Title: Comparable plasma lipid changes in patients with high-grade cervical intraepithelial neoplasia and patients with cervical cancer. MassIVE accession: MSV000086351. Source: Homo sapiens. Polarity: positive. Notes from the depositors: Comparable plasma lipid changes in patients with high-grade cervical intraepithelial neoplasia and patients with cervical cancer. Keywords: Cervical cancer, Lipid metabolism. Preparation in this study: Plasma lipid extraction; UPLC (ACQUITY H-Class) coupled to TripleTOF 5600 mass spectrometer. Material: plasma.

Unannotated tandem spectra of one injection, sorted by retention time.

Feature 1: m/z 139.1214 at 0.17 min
56.0609 ... 5
56.9723 ... 5
56.9829 ... 5
58.0706 ... 5
79.0579 ... 5
82.9978 ... 5
93.0715 ... 5
97.0733 ... 10
97.0775 ... 15
97.9886 ... 5
97.9956 ... 10
98.9884 ... 10
110.0877 ... 5
122.0294 ... 5
139.1228 ... 100

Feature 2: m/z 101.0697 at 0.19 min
55.0594 ... 20
56.0588 ... 20
56.9904 ... 20
59.0611 ... 100
59.0719 ... 80
60.0511 ... 20
82.9978 ... 39
83.0055 ... 20
83.0853 ... 20
101.0670 ... 61
101.0699 ... 61
101.0727 ... 61

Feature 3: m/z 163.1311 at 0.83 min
55.0585 ... 5
55.0669 ... 5
89.0592 ... 15
89.0632 ... 15
101.0969 ... 10
102.9679 ... 10
103.9523 ... 5
104.9935 ... 5
107.0667 ... 15
145.1033 ... 5
163.1322 ... 100

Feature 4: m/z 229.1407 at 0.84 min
59.0645 ... 6
146.9130 ... 11
229.1398 ... 100

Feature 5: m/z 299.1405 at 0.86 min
59.0654 ... 17
240.0102 ... 11
281.0391 ... 11
281.2428 ... 11
299.1381 ... 100

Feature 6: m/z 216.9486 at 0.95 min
98.9715 ... 10
98.9786 ... 16
111.1174 ... 10
158.0047 ... 26
158.0118 ... 100
158.0171 ... 69
158.0242 ... 21
175.9863 ... 10
199.1751 ... 10

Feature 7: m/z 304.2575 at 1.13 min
111.1159 ... 37
113.0605 ... 100
199.1592 ... 28
199.1672 ... 72
199.1731 ... 51
219.1727 ... 44
287.1550 ... 37
287.2149 ... 44
304.2553 ... 86

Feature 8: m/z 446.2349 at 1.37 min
60.0698 ... 11
342.0290 ... 11
429.2262 ... 11
430.1107 ... 11
446.2286 ... 28
446.2375 ... 100

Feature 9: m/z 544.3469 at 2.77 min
59.0622 ... 12
409.4352 ... 4
440.8847 ... 4
447.8092 ... 4
450.3122 ... 4
481.4042 ... 4
482.2167 ... 4
482.8685 ... 4
484.0646 ... 4
484.2045 ... 4
542.6359 ... 8
544.3421 ... 88
544.3487 ... 100

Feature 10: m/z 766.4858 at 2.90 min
497.3372 ... 50
497.3498 ... 25
518.3087 ... 30
518.3151 ... 50
518.3376 ... 25
519.3063 ... 20
519.3320 ... 25
766.4758 ... 50
766.4836 ... 100
766.4954 ... 55

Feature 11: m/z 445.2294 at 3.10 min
59.0611 ... 33
59.0654 ... 20
59.0698 ... 13
429.0981 ... 20
445.2270 ... 100

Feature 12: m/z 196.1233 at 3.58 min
53.0464 ... 50
58.0653 ... 50
76.9279 ... 50
83.0646 ... 50
112.0799 ... 50
123.0472 ... 50
125.1089 ... 50
127.0874 ... 50
134.0957 ... 50
137.0635 ... 50
137.1099 ... 50
137.9765 ... 50
138.0528 ... 50
151.9245 ... 50
151.9297 ... 50
154.0618 ... 50
154.0636 ... 50
154.0759 ... 50
154.0917 ... 50
154.1057 ... 100
178.1633 ... 50
196.1199 ... 100
196.1219 ... 100
